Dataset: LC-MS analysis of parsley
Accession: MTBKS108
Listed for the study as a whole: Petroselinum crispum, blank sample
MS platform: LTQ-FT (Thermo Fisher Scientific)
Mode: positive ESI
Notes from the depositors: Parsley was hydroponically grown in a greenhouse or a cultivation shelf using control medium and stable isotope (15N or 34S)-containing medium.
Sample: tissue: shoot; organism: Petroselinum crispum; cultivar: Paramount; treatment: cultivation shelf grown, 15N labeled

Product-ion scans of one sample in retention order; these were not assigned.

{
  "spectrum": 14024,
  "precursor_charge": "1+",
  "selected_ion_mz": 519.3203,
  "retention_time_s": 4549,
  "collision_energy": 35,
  "mz": [501.3987, 185.0092],
  "relInt": [70.1, 100.0]
}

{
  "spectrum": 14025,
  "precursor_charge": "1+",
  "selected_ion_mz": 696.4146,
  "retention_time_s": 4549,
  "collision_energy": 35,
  "mz": [678.5042, 677.5573, 650.8414, 649.7653, 636.0876, 538.2899, 494.2994, 339.9232, 294.2210, 283.9348],
  "relInt": [100.0, 67.2, 32.6, 23.8, 19.2, 23.4, 20.8, 16.7, 21.8, 17.1]
}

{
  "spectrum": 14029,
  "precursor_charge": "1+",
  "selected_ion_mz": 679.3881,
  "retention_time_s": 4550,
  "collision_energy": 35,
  "mz": [662.1221, 661.3090, 660.2735, 648.8595, 633.0435, 616.2463, 592.4941, 535.3226, 506.3785, 385.2614],
  "relInt": [17.4, 100.0, 27.3, 13.9, 19.8, 35.4, 22.8, 65.5, 58.1, 51.8]
}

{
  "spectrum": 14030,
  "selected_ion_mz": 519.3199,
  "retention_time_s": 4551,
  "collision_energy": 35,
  "mz": [501.4059, 184.9803],
  "relInt": [69.4, 100.0]
}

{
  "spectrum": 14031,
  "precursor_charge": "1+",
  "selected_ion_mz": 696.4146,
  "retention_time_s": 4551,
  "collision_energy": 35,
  "mz": [678.4900, 677.5834, 642.9476, 611.4078, 597.6722, 563.9393, 505.4937, 414.3870, 339.9682, 255.0058],
  "relInt": [100.0, 54.5, 31.6, 18.9, 21.6, 20.1, 22.1, 21.4, 20.1, 19.8]
}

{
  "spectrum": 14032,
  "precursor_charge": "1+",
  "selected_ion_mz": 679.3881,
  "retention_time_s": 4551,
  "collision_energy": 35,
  "mz": [662.5139, 661.4839, 636.4271, 635.2719, 606.3756, 535.4312, 507.5209, 425.1948, 385.2960, 367.2191],
  "relInt": [100.0, 37.6, 20.3, 26.5, 23.7, 59.7, 21.9, 33.2, 98.4, 20.8]
}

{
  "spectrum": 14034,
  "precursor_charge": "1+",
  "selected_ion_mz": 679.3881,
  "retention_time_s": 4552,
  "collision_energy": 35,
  "mz": [661.3715, 616.9202, 535.4854, 507.3510, 506.3262, 505.3134, 487.3590, 466.4661, 454.2137, 385.3161],
  "relInt": [100.0, 17.9, 60.8, 22.7, 26.3, 12.5, 13.8, 15.1, 14.5, 32.3]
}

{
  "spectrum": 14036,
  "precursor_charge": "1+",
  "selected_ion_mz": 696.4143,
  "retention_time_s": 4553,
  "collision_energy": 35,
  "mz": [679.4416, 678.7294, 677.7703, 664.3577, 661.3635, 639.8875, 615.9776, 554.3434, 355.3234, 340.2964],
  "relInt": [28.5, 100.0, 73.0, 22.4, 15.3, 16.6, 16.3, 31.4, 21.8, 28.0]
}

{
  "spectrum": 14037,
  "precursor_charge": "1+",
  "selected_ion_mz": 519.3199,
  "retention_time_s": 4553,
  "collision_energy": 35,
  "mz": [501.4172, 184.9991],
  "relInt": [71.7, 100.0]
}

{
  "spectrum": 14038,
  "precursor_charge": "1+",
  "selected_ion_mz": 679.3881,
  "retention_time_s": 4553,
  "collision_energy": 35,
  "mz": [662.5918, 661.6926, 636.4868, 536.4604, 535.3722, 507.1768, 506.4431, 467.7954, 414.4549, 385.2961],
  "relInt": [33.9, 59.7, 42.7, 24.5, 100.0, 27.7, 44.2, 24.7, 37.0, 66.6]
}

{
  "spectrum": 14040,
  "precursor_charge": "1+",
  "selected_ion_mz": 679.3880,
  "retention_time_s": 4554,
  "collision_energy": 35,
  "mz": [664.5717, 661.3068, 657.3340, 647.4066, 598.3034, 535.4405, 507.4431, 506.3596, 385.3066, 375.3659],
  "relInt": [19.2, 100.0, 20.8, 19.4, 26.4, 89.1, 36.9, 41.0, 51.7, 24.1]
}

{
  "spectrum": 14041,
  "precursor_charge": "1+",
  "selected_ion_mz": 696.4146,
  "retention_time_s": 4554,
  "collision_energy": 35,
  "mz": [679.6861, 678.5920, 677.4372, 665.0630, 661.3607, 615.2388, 605.7049, 587.4757, 581.5577, 516.8584],
  "relInt": [24.7, 71.6, 100.0, 29.7, 25.4, 25.0, 28.4, 27.5, 26.8, 60.5]
}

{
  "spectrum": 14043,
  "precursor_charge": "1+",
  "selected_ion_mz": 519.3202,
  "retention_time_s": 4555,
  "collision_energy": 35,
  "mz": [501.3926, 185.0491, 184.1592],
  "relInt": [67.3, 100.0, 3.3]
}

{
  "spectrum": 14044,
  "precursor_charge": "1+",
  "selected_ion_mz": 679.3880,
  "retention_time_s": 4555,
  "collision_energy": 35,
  "mz": [662.5363, 661.6476, 605.0455, 599.4335, 560.0081, 535.4964, 521.5249, 386.4658, 385.1158, 341.2117],
  "relInt": [100.0, 50.0, 25.8, 18.5, 17.4, 19.9, 16.7, 28.0, 38.5, 26.3]
}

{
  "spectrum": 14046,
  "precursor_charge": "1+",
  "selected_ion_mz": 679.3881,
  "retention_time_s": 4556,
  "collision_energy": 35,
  "mz": [662.5024, 661.4796, 647.3099, 643.0854, 598.4127, 535.3017, 507.4333, 506.1711, 461.7274, 385.1783],
  "relInt": [30.8, 100.0, 20.8, 31.9, 25.5, 30.4, 24.5, 23.7, 22.7, 46.6]
}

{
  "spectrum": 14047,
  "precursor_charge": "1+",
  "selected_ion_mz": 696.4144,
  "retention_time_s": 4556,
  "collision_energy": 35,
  "mz": [679.6052, 678.8148, 677.8714, 661.5262, 532.4643, 499.5246, 478.3840, 360.7119, 355.1185, 349.0759],
  "relInt": [29.5, 55.9, 100.0, 15.6, 13.1, 15.0, 14.1, 11.9, 13.8, 16.8]
}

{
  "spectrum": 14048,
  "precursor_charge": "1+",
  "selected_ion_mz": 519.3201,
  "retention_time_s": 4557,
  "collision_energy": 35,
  "mz": [501.3849, 185.1335],
  "relInt": [67.9, 100.0]
}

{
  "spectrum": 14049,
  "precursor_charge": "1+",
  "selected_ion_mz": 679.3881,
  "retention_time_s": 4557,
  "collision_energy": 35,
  "mz": [662.7184, 646.5799, 636.3237, 620.5372, 587.7685, 550.5292, 506.3685, 367.3107, 341.2870, 251.0913],
  "relInt": [100.0, 30.5, 36.6, 62.0, 35.9, 39.9, 47.1, 30.6, 39.7, 35.2]
}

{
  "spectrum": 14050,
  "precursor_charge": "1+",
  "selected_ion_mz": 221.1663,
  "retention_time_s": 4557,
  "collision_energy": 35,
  "mz": [122.9654, 104.9389],
  "relInt": [100.0, 23.7]
}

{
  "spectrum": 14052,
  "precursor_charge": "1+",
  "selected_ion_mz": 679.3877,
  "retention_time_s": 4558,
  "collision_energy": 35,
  "mz": [661.4231, 660.6323, 649.4409, 629.3616, 605.2642, 596.5527, 545.8260, 535.4153, 506.3127, 419.1573],
  "relInt": [100.0, 55.6, 19.9, 23.5, 27.6, 17.5, 18.1, 68.6, 63.9, 17.1]
}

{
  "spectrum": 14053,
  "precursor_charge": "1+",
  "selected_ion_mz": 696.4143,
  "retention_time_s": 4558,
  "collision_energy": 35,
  "mz": [678.4750, 677.6562, 660.3405, 652.4828, 651.4996, 621.9726, 580.5875, 564.1736, 551.5917, 481.3814],
  "relInt": [100.0, 63.6, 30.1, 42.9, 64.6, 35.6, 35.0, 36.1, 40.6, 32.4]
}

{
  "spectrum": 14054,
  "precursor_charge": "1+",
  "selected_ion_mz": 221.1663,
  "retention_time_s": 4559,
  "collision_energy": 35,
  "mz": [122.9732, 105.0811],
  "relInt": [100.0, 26.0]
}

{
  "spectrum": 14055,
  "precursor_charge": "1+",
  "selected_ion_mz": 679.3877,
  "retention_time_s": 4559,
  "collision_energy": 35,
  "mz": [662.6662, 661.8036, 647.5908, 635.8559, 622.6235, 619.0042, 474.1371, 441.4110, 385.1544, 341.2452],
  "relInt": [60.9, 100.0, 26.8, 29.1, 30.6, 59.5, 29.0, 35.7, 31.9, 43.8]
}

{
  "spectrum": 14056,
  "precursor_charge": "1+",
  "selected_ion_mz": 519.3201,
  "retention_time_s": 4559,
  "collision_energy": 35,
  "mz": [501.3848, 185.1191, 184.1818],
  "relInt": [67.4, 100.0, 3.3]
}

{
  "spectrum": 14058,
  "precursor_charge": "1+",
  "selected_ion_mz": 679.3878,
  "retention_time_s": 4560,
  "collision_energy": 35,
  "mz": [661.8594, 661.0970, 599.0396, 569.2602, 535.4326, 507.3992, 506.3631, 505.3826, 425.6644, 385.1006],
  "relInt": [64.0, 80.2, 24.7, 30.5, 59.2, 29.5, 100.0, 27.1, 40.5, 74.1]
}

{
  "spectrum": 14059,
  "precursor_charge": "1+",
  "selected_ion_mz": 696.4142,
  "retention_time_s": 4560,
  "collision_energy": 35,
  "mz": [678.7548, 677.4677, 644.8316, 637.4727, 613.8236, 600.4468, 510.3609, 413.3812, 402.1680, 387.0205],
  "relInt": [100.0, 28.5, 21.8, 19.8, 18.7, 19.2, 38.7, 28.9, 45.6, 20.0]
}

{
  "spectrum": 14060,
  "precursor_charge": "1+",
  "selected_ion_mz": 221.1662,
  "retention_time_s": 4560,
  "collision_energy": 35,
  "mz": [123.0135, 104.9990],
  "relInt": [100.0, 26.0]
}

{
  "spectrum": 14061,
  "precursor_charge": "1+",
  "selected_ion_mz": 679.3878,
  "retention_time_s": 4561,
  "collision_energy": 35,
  "mz": [662.3613, 651.1160, 648.0586, 634.0270, 598.1901, 539.2924, 535.6163, 529.6022, 359.2059, 341.3135],
  "relInt": [72.8, 64.3, 100.0, 79.3, 62.4, 60.5, 71.2, 95.6, 56.0, 76.0]
}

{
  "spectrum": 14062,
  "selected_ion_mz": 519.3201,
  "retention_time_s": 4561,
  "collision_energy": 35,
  "mz": [501.4036, 185.0025],
  "relInt": [66.4, 100.0]
}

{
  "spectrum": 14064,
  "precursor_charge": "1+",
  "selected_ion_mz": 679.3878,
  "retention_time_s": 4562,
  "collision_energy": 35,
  "mz": [661.5775, 660.8693, 634.7703, 601.1282, 589.4034, 507.4141, 506.4510, 435.3207, 385.2520, 369.4150],
  "relInt": [100.0, 94.5, 32.6, 38.9, 30.1, 75.8, 49.1, 35.6, 63.3, 26.3]
}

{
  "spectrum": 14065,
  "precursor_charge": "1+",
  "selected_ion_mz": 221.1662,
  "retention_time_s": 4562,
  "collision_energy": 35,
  "mz": [123.0087, 105.0923],
  "relInt": [100.0, 25.8]
}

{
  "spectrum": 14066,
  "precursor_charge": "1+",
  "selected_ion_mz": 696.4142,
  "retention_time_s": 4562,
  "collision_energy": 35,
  "mz": [679.4743, 678.6908, 677.6664, 672.5730, 668.6568, 650.2731, 587.7730, 524.0810, 499.1388, 340.1704],
  "relInt": [28.8, 100.0, 17.7, 21.5, 22.5, 23.8, 20.4, 18.0, 14.7, 27.8]
}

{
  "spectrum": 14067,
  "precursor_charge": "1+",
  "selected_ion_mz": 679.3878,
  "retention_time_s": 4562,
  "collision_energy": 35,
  "mz": [671.3340, 662.4724, 661.7095, 647.7796, 636.4609, 626.8878, 589.1289, 535.4563, 454.3824, 385.2353],
  "relInt": [39.6, 100.0, 69.1, 60.0, 67.6, 43.9, 40.1, 37.3, 31.2, 33.9]
}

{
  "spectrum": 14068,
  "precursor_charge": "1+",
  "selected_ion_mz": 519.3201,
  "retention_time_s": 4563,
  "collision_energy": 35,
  "mz": [501.4244, 185.0742],
  "relInt": [66.3, 100.0]
}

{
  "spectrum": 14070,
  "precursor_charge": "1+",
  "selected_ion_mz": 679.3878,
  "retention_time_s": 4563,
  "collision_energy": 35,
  "mz": [662.2795, 661.3974, 605.4854, 563.5274, 535.3568, 506.3801, 505.4223, 461.3306, 414.0444, 401.3579],
  "relInt": [16.5, 100.0, 20.2, 21.9, 16.7, 40.3, 29.3, 20.9, 41.6, 15.4]
}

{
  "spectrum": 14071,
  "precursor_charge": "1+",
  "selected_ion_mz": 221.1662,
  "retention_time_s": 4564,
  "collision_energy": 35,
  "mz": [122.9843, 104.9845],
  "relInt": [100.0, 24.3]
}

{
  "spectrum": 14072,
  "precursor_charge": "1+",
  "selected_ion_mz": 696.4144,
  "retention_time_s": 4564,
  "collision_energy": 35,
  "mz": [678.4219, 611.8757, 609.5655, 596.3047, 584.1635, 523.1735, 499.5793, 459.3644, 385.1580, 319.3618],
  "relInt": [85.8, 60.4, 50.7, 45.1, 47.2, 100.0, 44.3, 45.1, 48.1, 48.3]
}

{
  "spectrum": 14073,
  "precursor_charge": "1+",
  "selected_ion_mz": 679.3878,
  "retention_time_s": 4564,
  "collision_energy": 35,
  "mz": [663.3359, 661.4087, 643.8558, 617.3197, 567.5905, 548.5701, 536.3089, 522.6935, 507.3521, 341.3739],
  "relInt": [62.6, 100.0, 35.7, 40.1, 44.3, 38.4, 35.8, 45.4, 56.8, 40.2]
}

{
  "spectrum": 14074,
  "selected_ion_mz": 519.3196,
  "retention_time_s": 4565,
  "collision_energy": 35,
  "mz": [501.4993, 500.7739, 184.9997],
  "relInt": [65.1, 4.4, 100.0]
}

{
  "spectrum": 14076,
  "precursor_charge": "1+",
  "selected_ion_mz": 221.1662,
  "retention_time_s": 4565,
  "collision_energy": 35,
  "mz": [122.9807, 105.0582],
  "relInt": [100.0, 25.9]
}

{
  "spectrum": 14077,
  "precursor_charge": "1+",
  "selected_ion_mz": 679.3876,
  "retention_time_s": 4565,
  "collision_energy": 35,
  "mz": [661.5974, 660.8074, 657.0237, 643.3023, 619.6241, 547.4066, 535.4403, 507.2045, 506.3398, 385.0953],
  "relInt": [48.0, 100.0, 16.3, 16.7, 17.8, 17.3, 20.0, 30.1, 26.3, 20.3]
}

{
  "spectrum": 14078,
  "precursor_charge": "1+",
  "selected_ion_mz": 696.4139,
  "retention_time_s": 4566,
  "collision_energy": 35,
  "mz": [683.0331, 678.5645, 677.6192, 650.5779, 640.6772, 624.2543, 533.6066, 524.3234, 414.3259, 355.3957],
  "relInt": [11.4, 32.2, 100.0, 14.0, 11.7, 12.0, 12.9, 25.1, 12.8, 13.0]
}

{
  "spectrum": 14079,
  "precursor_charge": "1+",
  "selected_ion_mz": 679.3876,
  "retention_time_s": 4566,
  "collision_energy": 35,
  "mz": [644.5622, 629.0300, 611.4512, 512.2590, 505.5037, 497.9411, 492.6693, 444.1651, 369.2265, 356.7809],
  "relInt": [48.8, 62.3, 91.6, 89.2, 100.0, 50.1, 49.9, 51.9, 65.1, 48.5]
}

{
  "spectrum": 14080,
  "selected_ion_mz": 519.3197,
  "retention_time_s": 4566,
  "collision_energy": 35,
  "mz": [501.4042, 184.9903],
  "relInt": [68.2, 100.0]
}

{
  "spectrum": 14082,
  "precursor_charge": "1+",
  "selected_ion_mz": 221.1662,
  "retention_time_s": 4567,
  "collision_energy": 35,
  "mz": [122.9840, 104.9502],
  "relInt": [100.0, 25.1]
}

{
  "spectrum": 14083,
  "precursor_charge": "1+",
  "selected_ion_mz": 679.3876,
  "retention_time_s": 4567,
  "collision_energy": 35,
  "mz": [662.5501, 661.3801, 660.5469, 647.2807, 621.5726, 559.6893, 506.3926, 505.2160, 414.4147, 369.3370],
  "relInt": [20.9, 100.0, 62.5, 19.3, 32.9, 19.9, 59.0, 24.8, 26.4, 31.4]
}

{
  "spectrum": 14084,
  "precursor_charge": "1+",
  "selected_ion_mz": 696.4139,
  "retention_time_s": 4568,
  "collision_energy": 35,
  "mz": [678.5934, 677.7206, 661.4233, 639.0285, 613.3194, 579.6750, 551.0341, 524.1633, 499.1762, 364.6511],
  "relInt": [77.5, 100.0, 74.5, 38.0, 52.7, 47.6, 77.1, 66.2, 43.8, 38.2]
}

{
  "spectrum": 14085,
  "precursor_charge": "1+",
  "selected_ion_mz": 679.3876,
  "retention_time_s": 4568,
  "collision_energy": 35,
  "mz": [664.4665, 662.5609, 661.7388, 650.0727, 626.2867, 620.9324, 564.1340, 560.5294, 414.4216, 395.3933],
  "relInt": [43.7, 52.1, 100.0, 27.5, 30.2, 27.7, 41.6, 32.0, 39.2, 28.4]
}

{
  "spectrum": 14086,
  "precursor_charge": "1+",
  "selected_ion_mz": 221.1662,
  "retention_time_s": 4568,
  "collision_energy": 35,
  "mz": [123.9732, 123.0183, 106.0004, 104.9877],
  "relInt": [55.6, 100.0, 15.1, 25.0]
}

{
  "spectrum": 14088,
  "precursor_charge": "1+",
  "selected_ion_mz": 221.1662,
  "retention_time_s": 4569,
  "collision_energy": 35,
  "mz": [123.0061, 104.9513],
  "relInt": [100.0, 24.2]
}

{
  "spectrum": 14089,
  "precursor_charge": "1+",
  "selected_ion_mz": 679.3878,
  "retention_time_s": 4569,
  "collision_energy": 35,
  "mz": [661.6401, 660.8408, 617.1600, 557.5539, 549.2395, 506.2922, 505.3202, 489.1229, 393.3195, 271.2929],
  "relInt": [78.9, 100.0, 23.3, 22.1, 29.9, 51.0, 26.6, 30.5, 25.3, 24.0]
}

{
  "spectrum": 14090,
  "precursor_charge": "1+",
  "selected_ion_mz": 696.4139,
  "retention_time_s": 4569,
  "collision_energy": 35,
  "mz": [678.4286, 677.5666, 668.4320, 666.8061, 627.2489, 523.4044, 516.3858, 492.3210, 482.3530, 201.1474],
  "relInt": [32.9, 100.0, 53.0, 34.9, 33.2, 47.5, 35.5, 34.3, 26.6, 29.2]
}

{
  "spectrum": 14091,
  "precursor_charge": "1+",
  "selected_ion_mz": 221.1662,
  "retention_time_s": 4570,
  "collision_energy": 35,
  "mz": [123.9841, 123.0128, 106.0786, 105.0161],
  "relInt": [33.0, 100.0, 8.4, 25.9]
}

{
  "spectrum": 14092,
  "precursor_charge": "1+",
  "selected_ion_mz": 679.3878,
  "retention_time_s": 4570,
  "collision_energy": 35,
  "mz": [662.4675, 661.5877, 643.7379, 642.1055, 574.6920, 536.7154, 507.5363, 454.9330, 395.0619, 376.0217],
  "relInt": [100.0, 77.0, 30.6, 44.4, 32.3, 27.9, 44.6, 43.4, 26.6, 28.0]
}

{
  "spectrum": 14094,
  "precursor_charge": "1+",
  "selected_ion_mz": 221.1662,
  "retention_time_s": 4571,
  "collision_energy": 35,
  "mz": [122.9749, 104.9703],
  "relInt": [100.0, 24.8]
}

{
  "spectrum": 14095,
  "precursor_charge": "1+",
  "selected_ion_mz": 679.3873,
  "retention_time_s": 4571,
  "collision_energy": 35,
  "mz": [661.6874, 660.8879, 649.1331, 643.4052, 617.4218, 599.1426, 507.5404, 505.3520, 413.2255, 369.3745],
  "relInt": [92.9, 100.0, 35.7, 28.8, 46.1, 36.2, 31.7, 39.1, 39.7, 35.8]
}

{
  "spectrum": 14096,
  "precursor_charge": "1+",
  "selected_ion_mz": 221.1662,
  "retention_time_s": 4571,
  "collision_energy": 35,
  "mz": [124.0142, 123.0308, 106.0013, 104.9886],
  "relInt": [45.2, 100.0, 11.5, 25.8]
}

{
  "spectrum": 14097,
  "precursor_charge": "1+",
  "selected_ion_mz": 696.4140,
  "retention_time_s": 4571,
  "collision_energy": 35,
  "mz": [687.1227, 678.7792, 677.7425, 674.2809, 672.7360, 636.3287, 607.5936, 533.5347, 531.5814, 385.4352],
  "relInt": [39.3, 92.1, 100.0, 31.7, 26.0, 25.0, 21.7, 20.3, 21.7, 47.3]
}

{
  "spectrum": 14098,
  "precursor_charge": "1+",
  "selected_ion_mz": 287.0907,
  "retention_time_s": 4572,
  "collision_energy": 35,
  "mz": [202.9540],
  "relInt": [100.0]
}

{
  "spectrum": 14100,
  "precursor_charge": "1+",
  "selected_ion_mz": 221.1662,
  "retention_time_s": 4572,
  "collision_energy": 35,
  "mz": [122.9901, 104.9868],
  "relInt": [100.0, 23.3]
}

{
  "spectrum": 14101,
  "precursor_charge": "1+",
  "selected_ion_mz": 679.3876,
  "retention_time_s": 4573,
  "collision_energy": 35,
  "mz": [661.3602, 636.1889, 619.5617, 569.6048, 507.3610, 506.3953, 505.5320, 497.3258, 415.0748, 367.1396],
  "relInt": [100.0, 23.0, 25.0, 32.1, 56.0, 63.0, 26.0, 33.4, 26.9, 26.4]
}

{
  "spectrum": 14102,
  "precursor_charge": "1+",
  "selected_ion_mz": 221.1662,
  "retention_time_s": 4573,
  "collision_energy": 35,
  "mz": [123.9810, 123.0219, 106.0108, 104.9876],
  "relInt": [38.0, 100.0, 10.4, 24.2]
}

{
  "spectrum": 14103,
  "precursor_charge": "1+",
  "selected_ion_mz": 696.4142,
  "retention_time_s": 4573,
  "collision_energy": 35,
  "mz": [679.3711, 678.4523, 677.5613, 664.5236, 650.1694, 614.3069, 597.4062, 576.5676, 551.7073, 523.7109],
  "relInt": [33.8, 100.0, 31.5, 28.9, 47.4, 35.9, 40.5, 36.3, 30.2, 74.8]
}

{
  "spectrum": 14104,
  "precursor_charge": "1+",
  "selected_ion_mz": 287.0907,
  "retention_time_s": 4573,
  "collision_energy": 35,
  "mz": [203.0161, 202.0260],
  "relInt": [100.0, 3.8]
}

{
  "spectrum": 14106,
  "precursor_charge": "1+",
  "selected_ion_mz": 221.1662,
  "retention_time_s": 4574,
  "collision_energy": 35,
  "mz": [122.9690, 104.9741],
  "relInt": [100.0, 26.8]
}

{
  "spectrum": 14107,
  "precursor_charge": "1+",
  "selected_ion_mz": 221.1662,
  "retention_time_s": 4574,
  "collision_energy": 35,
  "mz": [123.9955, 122.9870, 105.9839, 104.9883],
  "relInt": [58.5, 100.0, 13.8, 24.5]
}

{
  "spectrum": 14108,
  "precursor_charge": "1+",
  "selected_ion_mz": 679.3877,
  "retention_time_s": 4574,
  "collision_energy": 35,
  "mz": [661.4366, 660.7502, 617.3151, 577.4026, 559.7970, 523.1738, 507.4218, 506.3596, 505.2862, 369.1735],
  "relInt": [100.0, 73.4, 40.8, 18.2, 20.0, 28.7, 27.4, 45.0, 27.1, 17.9]
}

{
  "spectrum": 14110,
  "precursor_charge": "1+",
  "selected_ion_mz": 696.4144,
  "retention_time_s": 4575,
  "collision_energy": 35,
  "mz": [679.4498, 678.3910, 677.5251, 661.0669, 660.3849, 583.8555, 582.5208, 552.5153, 523.1049, 485.3170],
  "relInt": [51.9, 100.0, 64.9, 43.5, 31.8, 32.8, 40.7, 35.2, 49.0, 31.1]
}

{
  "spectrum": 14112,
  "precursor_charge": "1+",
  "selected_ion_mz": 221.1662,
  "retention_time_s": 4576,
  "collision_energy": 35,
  "mz": [122.9977, 104.9826],
  "relInt": [100.0, 25.4]
}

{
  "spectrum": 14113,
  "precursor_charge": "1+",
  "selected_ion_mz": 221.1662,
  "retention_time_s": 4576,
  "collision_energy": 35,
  "mz": [123.9695, 123.0072, 106.0649, 105.0272],
  "relInt": [48.7, 100.0, 12.3, 24.0]
}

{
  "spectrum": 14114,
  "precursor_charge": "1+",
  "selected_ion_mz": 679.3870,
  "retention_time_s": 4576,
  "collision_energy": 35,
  "mz": [661.4341, 660.6506, 647.4648, 635.6131, 617.1990, 507.4388, 506.1818, 505.3213, 413.2888, 271.1029],
  "relInt": [100.0, 72.8, 55.6, 23.3, 47.0, 28.9, 37.1, 44.9, 50.1, 28.5]
}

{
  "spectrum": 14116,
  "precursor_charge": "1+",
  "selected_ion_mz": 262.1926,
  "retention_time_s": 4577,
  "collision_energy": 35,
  "mz": [253.1907, 245.1471, 244.1912, 234.1946, 221.0657, 216.1918, 206.2465, 203.1825, 145.9210, 107.9772],
  "relInt": [34.8, 16.4, 100.0, 24.9, 56.6, 12.3, 12.3, 26.6, 46.6, 13.3]
}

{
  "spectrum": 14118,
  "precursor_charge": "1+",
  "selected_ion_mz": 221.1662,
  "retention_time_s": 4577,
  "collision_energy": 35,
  "mz": [122.9798, 104.9697],
  "relInt": [100.0, 26.3]
}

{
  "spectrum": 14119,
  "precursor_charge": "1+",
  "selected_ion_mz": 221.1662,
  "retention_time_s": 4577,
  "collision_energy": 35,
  "mz": [123.9774, 122.9872, 106.0125, 104.9937],
  "relInt": [38.2, 100.0, 8.5, 26.0]
}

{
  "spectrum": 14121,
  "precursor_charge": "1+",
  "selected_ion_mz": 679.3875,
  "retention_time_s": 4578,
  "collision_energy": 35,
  "mz": [661.2602, 657.2714, 646.6660, 643.4297, 640.8548, 506.5186, 505.3934, 457.4189, 455.3798, 271.1134],
  "relInt": [100.0, 17.0, 18.4, 20.7, 15.6, 24.5, 22.4, 13.7, 17.5, 25.7]
}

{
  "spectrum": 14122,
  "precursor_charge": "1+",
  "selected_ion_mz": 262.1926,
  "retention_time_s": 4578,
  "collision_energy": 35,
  "mz": [253.2072, 246.8636, 244.2141, 234.0647, 221.1171, 216.0958, 206.2006, 203.2114, 202.0777, 146.1046],
  "relInt": [61.3, 49.7, 100.0, 42.5, 74.4, 28.4, 53.5, 45.1, 35.5, 72.2]
}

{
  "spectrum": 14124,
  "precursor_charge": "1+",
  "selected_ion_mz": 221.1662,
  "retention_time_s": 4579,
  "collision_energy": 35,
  "mz": [123.0083, 104.9979],
  "relInt": [100.0, 24.7]
}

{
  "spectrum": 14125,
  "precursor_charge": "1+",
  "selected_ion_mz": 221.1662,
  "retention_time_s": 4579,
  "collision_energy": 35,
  "mz": [123.9896, 123.0055, 105.9944, 104.9955],
  "relInt": [39.2, 100.0, 10.1, 26.0]
}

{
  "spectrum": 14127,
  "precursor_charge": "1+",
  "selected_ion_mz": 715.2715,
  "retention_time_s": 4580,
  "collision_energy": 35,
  "mz": [697.4398, 696.5800, 692.3391, 669.5688, 667.6669, 633.1766, 599.2707, 519.3979, 316.3018, 281.2418],
  "relInt": [100.0, 45.0, 40.8, 51.2, 39.7, 51.1, 32.8, 31.0, 31.1, 30.7]
}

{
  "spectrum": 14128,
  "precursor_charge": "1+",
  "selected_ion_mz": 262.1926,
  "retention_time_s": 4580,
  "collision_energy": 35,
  "mz": [253.3153, 247.0519, 244.1932, 238.9515, 234.1444, 205.9745, 164.0744, 162.8881, 146.1108, 145.1355],
  "relInt": [63.6, 47.7, 100.0, 28.3, 61.2, 70.5, 27.5, 30.4, 36.2, 35.2]
}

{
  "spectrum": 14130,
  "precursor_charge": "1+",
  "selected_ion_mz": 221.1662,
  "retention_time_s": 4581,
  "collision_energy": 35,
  "mz": [123.0721, 104.9868],
  "relInt": [100.0, 24.9]
}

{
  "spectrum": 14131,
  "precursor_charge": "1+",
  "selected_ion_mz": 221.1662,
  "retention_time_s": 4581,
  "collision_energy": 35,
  "mz": [123.9836, 122.9742, 106.0044, 104.9926],
  "relInt": [30.1, 100.0, 8.0, 24.5]
}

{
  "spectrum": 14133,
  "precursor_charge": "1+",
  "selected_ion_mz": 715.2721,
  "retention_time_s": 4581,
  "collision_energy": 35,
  "mz": [697.1591, 696.3538, 657.8336, 651.5020, 590.2466, 539.4205, 537.2249, 341.7966, 336.2810, 310.9714],
  "relInt": [100.0, 59.3, 16.4, 23.7, 16.9, 18.3, 18.0, 18.9, 19.8, 18.2]
}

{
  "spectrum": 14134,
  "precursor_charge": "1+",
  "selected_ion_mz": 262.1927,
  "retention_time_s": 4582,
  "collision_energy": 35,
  "mz": [253.2035, 247.1833, 244.1554, 238.9722, 234.0647, 221.2497, 219.2437, 199.1430, 164.1106, 145.9848],
  "relInt": [67.2, 29.2, 100.0, 23.9, 50.5, 27.5, 19.6, 11.6, 15.6, 31.9]
}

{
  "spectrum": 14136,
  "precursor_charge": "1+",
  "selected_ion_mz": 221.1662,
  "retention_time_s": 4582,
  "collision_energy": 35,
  "mz": [122.9804, 104.9705],
  "relInt": [100.0, 25.3]
}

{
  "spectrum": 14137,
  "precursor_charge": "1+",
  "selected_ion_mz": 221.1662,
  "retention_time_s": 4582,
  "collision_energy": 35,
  "mz": [124.0002, 122.9974, 106.0108, 105.0084],
  "relInt": [45.9, 100.0, 11.6, 25.1]
}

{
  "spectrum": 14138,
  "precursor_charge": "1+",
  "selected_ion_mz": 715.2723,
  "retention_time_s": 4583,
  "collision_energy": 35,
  "mz": [697.3906, 696.5793, 691.8015, 643.0276, 636.3748, 627.2816, 603.4420, 588.3882, 501.5433, 458.1578],
  "relInt": [100.0, 34.0, 16.6, 16.0, 17.3, 19.0, 17.4, 15.5, 18.9, 14.7]
}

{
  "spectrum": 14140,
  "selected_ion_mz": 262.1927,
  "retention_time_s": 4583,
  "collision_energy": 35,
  "mz": [252.9329, 244.2003, 241.0765, 220.9361, 216.1202, 206.0239, 203.1830, 171.2214, 146.0562, 145.1212],
  "relInt": [41.4, 100.0, 18.6, 85.1, 45.2, 27.2, 24.0, 24.8, 23.6, 29.5]
}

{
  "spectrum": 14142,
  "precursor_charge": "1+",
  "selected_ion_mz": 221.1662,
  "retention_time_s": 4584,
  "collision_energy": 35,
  "mz": [123.0117, 104.9689],
  "relInt": [100.0, 26.3]
}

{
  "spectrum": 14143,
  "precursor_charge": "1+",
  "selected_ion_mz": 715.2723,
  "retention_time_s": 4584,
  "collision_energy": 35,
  "mz": [697.5319, 696.8951, 684.0969, 679.6589, 670.4926, 669.5890, 643.5638, 602.5293, 543.6843, 379.4382],
  "relInt": [38.5, 100.0, 55.1, 37.4, 44.1, 46.1, 42.9, 41.1, 39.8, 36.9]
}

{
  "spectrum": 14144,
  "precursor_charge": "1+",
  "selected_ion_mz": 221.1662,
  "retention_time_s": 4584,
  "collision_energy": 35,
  "mz": [124.0080, 123.0077, 106.0603, 105.0251],
  "relInt": [48.7, 100.0, 12.9, 24.3]
}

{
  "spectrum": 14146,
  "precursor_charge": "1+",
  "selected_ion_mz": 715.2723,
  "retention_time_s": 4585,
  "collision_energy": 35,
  "mz": [697.5412, 669.5764, 648.4905, 582.2347, 557.1906, 553.5446, 499.5263, 463.2422, 359.2615, 333.0284],
  "relInt": [94.7, 100.0, 27.1, 44.0, 30.8, 40.0, 33.2, 48.8, 52.1, 27.7]
}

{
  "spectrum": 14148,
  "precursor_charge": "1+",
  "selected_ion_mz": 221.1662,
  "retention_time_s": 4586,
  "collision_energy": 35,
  "mz": [122.9596, 105.0354],
  "relInt": [100.0, 22.9]
}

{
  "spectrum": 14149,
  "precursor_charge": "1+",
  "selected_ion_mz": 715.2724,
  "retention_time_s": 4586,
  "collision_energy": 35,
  "mz": [705.8874, 700.2946, 697.5150, 696.4221, 679.1509, 671.2161, 569.2024, 563.3750, 469.2241, 300.2271],
  "relInt": [31.8, 35.4, 41.8, 100.0, 59.1, 74.7, 44.2, 36.2, 51.8, 35.0]
}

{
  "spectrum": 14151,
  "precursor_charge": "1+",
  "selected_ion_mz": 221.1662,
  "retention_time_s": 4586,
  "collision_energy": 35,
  "mz": [123.9777, 123.0202, 105.9896, 105.0041],
  "relInt": [44.8, 100.0, 11.8, 26.1]
}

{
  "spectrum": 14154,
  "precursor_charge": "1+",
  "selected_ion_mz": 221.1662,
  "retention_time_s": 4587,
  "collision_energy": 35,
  "mz": [123.0846, 104.9922],
  "relInt": [100.0, 25.9]
}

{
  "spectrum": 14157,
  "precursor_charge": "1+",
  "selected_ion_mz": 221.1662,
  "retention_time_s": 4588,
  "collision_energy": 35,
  "mz": [124.0189, 122.9848, 106.1078, 105.0403],
  "relInt": [25.7, 100.0, 6.9, 24.9]
}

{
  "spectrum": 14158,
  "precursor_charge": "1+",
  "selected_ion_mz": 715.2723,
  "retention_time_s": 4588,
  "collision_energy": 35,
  "mz": [698.6248, 697.4406, 684.0021, 671.5417, 670.5075, 655.5353, 633.3408, 503.1761, 463.1393, 359.6632],
  "relInt": [35.7, 46.6, 20.3, 21.2, 37.9, 26.9, 24.0, 22.0, 100.0, 18.4]
}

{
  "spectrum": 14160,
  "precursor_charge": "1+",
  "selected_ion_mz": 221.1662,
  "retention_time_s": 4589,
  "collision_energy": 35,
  "mz": [122.9866, 105.0452],
  "relInt": [100.0, 24.6]
}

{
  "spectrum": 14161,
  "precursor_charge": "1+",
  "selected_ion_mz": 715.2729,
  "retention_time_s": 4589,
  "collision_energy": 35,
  "mz": [705.9542, 697.6398, 696.7227, 696.1065, 679.4720, 677.7369, 675.5701, 615.7248, 563.3152, 387.3371],
  "relInt": [38.1, 100.0, 44.7, 27.2, 33.0, 31.0, 19.2, 25.7, 21.0, 20.2]
}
